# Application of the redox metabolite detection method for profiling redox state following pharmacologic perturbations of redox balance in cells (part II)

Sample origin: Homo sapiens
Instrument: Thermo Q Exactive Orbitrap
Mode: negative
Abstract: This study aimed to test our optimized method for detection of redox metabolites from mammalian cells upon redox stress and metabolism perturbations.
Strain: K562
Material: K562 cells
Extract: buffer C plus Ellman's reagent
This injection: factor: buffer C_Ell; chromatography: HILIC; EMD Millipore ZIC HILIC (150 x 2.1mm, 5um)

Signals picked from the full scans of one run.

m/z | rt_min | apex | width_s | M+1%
429.629 | 2.59 | 6.2e4 | 9 | -
235.134 | 2.59 | 6.0e4 | 15 | -
381.982 | 2.61 | 2.8e5 | 12 | -
227.140 | 2.62 | 1.2e5 | 17 | -
74.991 | 2.62 | 1.1e5 | 52 | -
389.987 | 2.62 | 1.0e5 | 11 | 6
490.882 | 2.62 | 1.0e5 | 24 | 29
163.062 | 2.62 | 9.6e4 | 54 | -
514.158 | 2.62 | 8.8e4 | 27 | -
159.103 | 2.62 | 7.3e4 | 13 | -
872.608 | 2.62 | 7.1e4 | 32 | -
749.538 | 2.62 | 6.7e4 | 9 | -
169.087 | 2.62 | 6.4e4 | 15 | -
92.022 | 2.62 | 6.3e4 | 30 | -
182.987 | 2.62 | 6.1e4 | 9 | -
122.025 | 2.62 | 6.0e4 | 9 | -
131.072 | 2.66 | 3.4e5 | 15 | -
178.984 | 2.66 | 2.5e5 | 15 | -
115.040 | 2.66 | 2.5e5 | 9 | -
165.056 | 2.66 | 2.0e5 | 15 | -
148.988 | 2.66 | 1.2e5 | 17 | -
179.003 | 2.66 | 1.2e5 | 9 | -
159.030 | 2.66 | 7.2e4 | 11 | -
764.529 | 2.66 | 6.2e4 | 13 | -
513.155 | 2.69 | 3.2e5 | 36 | -
74.025 | 2.69 | 2.1e5 | 19 | -
155.108 | 2.69 | 1.0e5 | 19 | -
214.049 | 2.69 | 9.0e4 | 15 | -
84.009 | 2.69 | 6.2e4 | 13 | -
221.155 | 2.69 | 6.0e4 | 6 | -
126.012 | 2.73 | 7.3e5 | 6 | -
220.065 | 2.73 | 2.9e5 | 9 | -
83.014 | 2.73 | 2.0e5 | 9 | -
413.942 | 2.73 | 1.9e5 | 14 | 14
135.045 | 2.73 | 1.4e5 | 28 | -
96.970 | 2.73 | 1.4e5 | 67 | -
241.120 | 2.73 | 9.7e4 | 11 | -
127.077 | 2.73 | 7.1e4 | 28 | -
105.021 | 2.73 | 6.6e4 | 24 | -
158.082 | 2.77 | 7.1e5 | 15 | -
296.083 | 2.77 | 3.7e5 | 12 | 12
128.009 | 2.77 | 3.3e5 | 13 | -
179.000 | 2.77 | 2.8e5 | 26 | -
181.991 | 2.77 | 2.1e5 | 71 | -
149.000 | 2.77 | 1.6e5 | 28 | -
306.965 | 2.77 | 1.4e5 | 58 | -
149.993 | 2.77 | 1.4e5 | 30 | -
171.067 | 2.77 | 1.1e5 | 43 | -
520.072 | 2.77 | 9.6e4 | 13 | -
380.065 | 2.77 | 8.8e4 | 10 | -
318.064 | 2.77 | 8.8e4 | 12 | -
98.025 | 2.77 | 8.4e4 | 15 | -
220.147 | 2.77 | 8.0e4 | 16 | -
126.905 | 2.77 | 7.6e4 | 11 | -
121.998 | 2.77 | 7.4e4 | 11 | -
429.023 | 2.77 | 6.4e4 | 6 | 41
161.046 | 2.77 | 6.1e4 | 22 | -
72.009 | 2.80 | 7.1e5 | 11 | -
170.009 | 2.80 | 1.5e5 | 15 | -
242.176 | 2.80 | 1.0e5 | 23 | -
114.056 | 2.80 | 8.5e4 | 24 | -
871.661 | 2.80 | 7.0e4 | 9 | -
145.051 | 2.80 | 6.8e4 | 22 | -
304.061 | 2.80 | 6.7e4 | 6 | -
330.167 | 2.80 | 6.5e4 | 5 | -
452.969 | 2.80 | 6.0e4 | 13 | -
274.149 | 2.82 | 8.7e4 | 20 | -
143.108 | 2.84 | 8.9e5 | 22 | -
245.990 | 2.84 | 1.7e5 | 18 | -
137.941 | 2.84 | 9.4e4 | 39 | -
116.960 | 2.84 | 9.4e4 | 56 | -
130.051 | 2.84 | 9.0e4 | 17 | -
779.569 | 2.84 | 6.9e4 | 9 | -
199.983 | 2.84 | 6.8e4 | 17 | -
434.071 | 2.84 | 6.4e4 | 11 | -
139.023 | 2.84 | 6.3e4 | 24 | -
150.990 | 2.87 | 1.0e6 | 90 | -
273.146 | 2.87 | 6.1e5 | 20 | -
179.000 | 2.87 | 2.7e5 | 15 | -
407.002 | 2.87 | 1.8e5 | 18 | 20
209.046 | 2.87 | 1.7e5 | 15 | -
497.135 | 2.87 | 1.3e5 | 20 | -
310.003 | 2.87 | 1.2e5 | 9 | -
348.978 | 2.87 | 9.1e4 | 8 | -
384.964 | 2.87 | 8.6e4 | 12 | -
242.013 | 2.87 | 8.4e4 | 10 | -
194.049 | 2.87 | 8.3e4 | 11 | -
182.010 | 2.87 | 7.2e4 | 11 | -
370.973 | 2.87 | 7.1e4 | 12 | -
196.025 | 2.87 | 6.5e4 | 11 | -
832.612 | 2.87 | 6.5e4 | 15 | -
207.139 | 2.87 | 6.2e4 | 17 | -
161.989 | 2.91 | 8.9e5 | 82 | 9
138.020 | 2.91 | 8.0e5 | 13 | -
188.986 | 2.91 | 3.9e5 | 11 | -
179.992 | 2.91 | 2.1e5 | 69 | -
156.067 | 2.91 | 1.6e5 | 13 | -
423.124 | 2.91 | 1.2e5 | 15 | -
398.951 | 2.91 | 1.1e5 | 13 | -
399.943 | 2.91 | 1.0e5 | 13 | -
224.986 | 2.91 | 9.7e4 | 5 | -
141.019 | 2.91 | 7.4e4 | 11 | -
335.017 | 2.91 | 7.2e4 | 9 | -
167.005 | 2.91 | 6.3e4 | 9 | -
185.118 | 2.91 | 5.9e4 | 13 | -
136.994 | 2.95 | 4.2e5 | 84 | -
188.093 | 2.95 | 2.2e5 | 17 | -
118.005 | 2.95 | 2.1e5 | 92 | -
167.989 | 2.95 | 1.7e5 | 19 | -
315.079 | 2.95 | 1.3e5 | 5 | -
400.164 | 2.95 | 1.3e5 | 24 | 19
228.205 | 2.95 | 8.8e4 | 19 | -
244.946 | 2.95 | 8.6e4 | 14 | -
199.134 | 2.95 | 6.6e4 | 26 | -
225.186 | 2.95 | 6.6e4 | 6 | -
105.022 | 2.95 | 6.2e4 | 19 | -
397.948 | 2.96 | 5.6e5 | 16 | -
468.954 | 2.98 | 5.5e5 | 32 | 23
73.029 | 2.98 | 5.4e5 | 45 | -
134.061 | 2.98 | 3.8e5 | 15 | -
154.088 | 2.98 | 1.6e5 | 62 | -
284.957 | 2.98 | 1.4e5 | 38 | -
297.244 | 2.98 | 9.2e4 | 16 | 6
200.033 | 2.98 | 8.8e4 | 15 | -
201.113 | 2.98 | 8.6e4 | 24 | -
135.002 | 2.98 | 8.2e4 | 41 | -
172.041 | 2.98 | 7.9e4 | 13 | -
424.023 | 2.98 | 6.8e4 | 9 | -
121.998 | 2.98 | 6.8e4 | 9 | -
343.100 | 2.98 | 6.2e4 | 6 | -
267.233 | 2.98 | 6.0e4 | 11 | -
179.989 | 3.02 | 3.2e5 | 86 | -
179.000 | 3.02 | 2.7e5 | 19 | -
154.963 | 3.02 | 2.0e5 | 9 | -
188.035 | 3.02 | 2.0e5 | 15 | -
165.997 | 3.02 | 1.6e5 | 62 | -
133.087 | 3.02 | 1.3e5 | 13 | -
239.060 | 3.02 | 1.1e5 | 51 | -
143.072 | 3.02 | 9.9e4 | 56 | -
144.046 | 3.02 | 8.8e4 | 9 | -
112.986 | 3.02 | 8.6e4 | 35 | -
490.882 | 3.02 | 8.3e4 | 36 | -
273.092 | 3.02 | 8.3e4 | 19 | -
253.145 | 3.02 | 8.2e4 | 4 | -
97.983 | 3.02 | 7.6e4 | 26 | -
113.036 | 3.02 | 7.4e4 | 9 | -
238.109 | 3.02 | 6.9e4 | 24 | -
172.143 | 3.02 | 6.6e4 | 15 | -
481.068 | 3.02 | 6.6e4 | 9 | -
442.933 | 3.04 | 1.7e5 | 17 | 22
275.980 | 3.05 | 2.1e5 | 15 | -
180.996 | 3.05 | 1.9e5 | 71 | -
244.156 | 3.05 | 1.2e5 | 7 | -
200.166 | 3.05 | 1.2e5 | 11 | -
103.999 | 3.05 | 1.1e5 | 13 | -
255.051 | 3.05 | 1.0e5 | 7 | -
206.047 | 3.05 | 9.1e4 | 41 | -
218.985 | 3.05 | 7.4e4 | 28 | -
306.156 | 3.05 | 7.0e4 | 6 | -
322.981 | 3.07 | 9.6e4 | 15 | -
80.965 | 3.09 | 2.8e5 | 58 | -
328.152 | 3.09 | 2.5e5 | 14 | 19
165.078 | 3.09 | 1.7e5 | 9 | -
133.995 | 3.09 | 1.6e5 | 65 | -
168.082 | 3.09 | 1.6e5 | 88 | -
415.008 | 3.09 | 1.4e5 | 19 | 25
188.939 | 3.09 | 1.1e5 | 30 | -
107.934 | 3.09 | 7.9e4 | 11 | -
111.020 | 3.09 | 6.8e4 | 19 | -
245.093 | 3.09 | 6.6e4 | 13 | -
92.022 | 3.09 | 6.3e4 | 9 | -
761.551 | 3.09 | 6.2e4 | 13 | -
280.237 | 3.09 | 6.0e4 | 6 | -
189.068 | 3.12 | 2.7e5 | 19 | -
130.931 | 3.12 | 2.0e5 | 17 | -
122.968 | 3.12 | 1.5e5 | 62 | -
368.966 | 3.12 | 1.4e5 | 12 | 25
149.000 | 3.12 | 1.4e5 | 13 | -
105.936 | 3.12 | 1.4e5 | 24 | -
298.003 | 3.12 | 1.4e5 | 17 | 19
143.916 | 3.12 | 1.3e5 | 17 | -
137.036 | 3.12 | 9.0e4 | 47 | -
123.009 | 3.12 | 8.4e4 | 13 | -
320.881 | 3.12 | 8.0e4 | 7 | -
75.045 | 3.12 | 7.2e4 | 52 | -
365.082 | 3.14 | 1.6e5 | 15 | -
356.058 | 3.14 | 6.8e4 | 15 | -
117.056 | 3.16 | 7.0e5 | 15 | -
599.021 | 3.16 | 1.9e5 | 11 | -
229.995 | 3.16 | 1.6e5 | 12 | -
167.005 | 3.16 | 1.5e5 | 15 | -
123.902 | 3.16 | 9.6e4 | 22 | -
132.930 | 3.16 | 8.1e4 | 11 | -
169.124 | 3.16 | 6.5e4 | 26 | -
874.678 | 3.16 | 6.1e4 | 9 | -
375.032 | 3.18 | 6.0e5 | 14 | -
176.021 | 3.20 | 1.0e6 | 15 | 21
260.923 | 3.20 | 5.9e5 | 33 | -
342.097 | 3.20 | 5.1e5 | 49 | -
685.205 | 3.20 | 4.2e5 | 48 | 37
